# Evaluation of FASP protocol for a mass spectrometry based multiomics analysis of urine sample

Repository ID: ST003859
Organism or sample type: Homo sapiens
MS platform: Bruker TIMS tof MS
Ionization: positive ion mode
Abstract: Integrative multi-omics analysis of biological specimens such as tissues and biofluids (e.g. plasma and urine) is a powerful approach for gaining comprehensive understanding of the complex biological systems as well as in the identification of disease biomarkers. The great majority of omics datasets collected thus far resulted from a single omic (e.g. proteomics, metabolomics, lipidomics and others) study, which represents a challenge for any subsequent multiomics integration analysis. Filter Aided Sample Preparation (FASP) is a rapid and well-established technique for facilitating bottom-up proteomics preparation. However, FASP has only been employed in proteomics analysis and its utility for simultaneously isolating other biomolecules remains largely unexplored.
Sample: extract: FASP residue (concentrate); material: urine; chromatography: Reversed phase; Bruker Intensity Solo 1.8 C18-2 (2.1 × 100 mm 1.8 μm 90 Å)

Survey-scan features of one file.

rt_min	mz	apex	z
7.48	118.064	2.1e3	-
7.49	996.781	6.1e3	3
7.49	475.276	3.4e3	3
7.49	76.039	2.6e3	-
7.50	360.210	5.2e3	-
7.50	213.110	5.2e3	-
7.50	225.158	5.0e3	-
7.50	304.155	4.7e3	-
7.50	414.199	4.3e3	1
7.50	368.204	2.7e3	-
7.50	369.149	2.5e3	-
7.50	591.354	2.4e3	-
7.51	608.380	9.4e3	1
7.51	182.080	3.7e3	-
7.51	613.335	3.6e3	1
7.52	391.097	3.1e3	-
7.52	468.237	2.6e3	1
7.52	331.151	2.3e3	-
7.52	210.075	2.2e3	-
7.53	405.078	5.8e3	-
7.53	505.290	2.6e3	1
7.53	388.266	2.6e3	1
7.54	229.048	1.1e4	1
7.55	358.219	7.5e3	-
7.55	612.242	4.7e3	1
7.55	277.115	3.6e3	-
7.55	239.137	3.3e3	-
7.55	559.271	3.0e3	1
7.55	1002.478	2.9e3	-
7.55	331.099	2.6e3	-
7.56	342.199	4.7e3	1
7.56	387.123	3.7e3	-
7.56	205.084	3.0e3	-
7.56	411.123	2.3e3	-
7.57	227.173	6.7e3	1
7.57	480.182	5.3e3	-
7.57	751.859	3.8e3	-
7.57	354.224	2.8e3	-
7.57	751.358	2.2e3	1
7.57	189.111	2.1e3	-
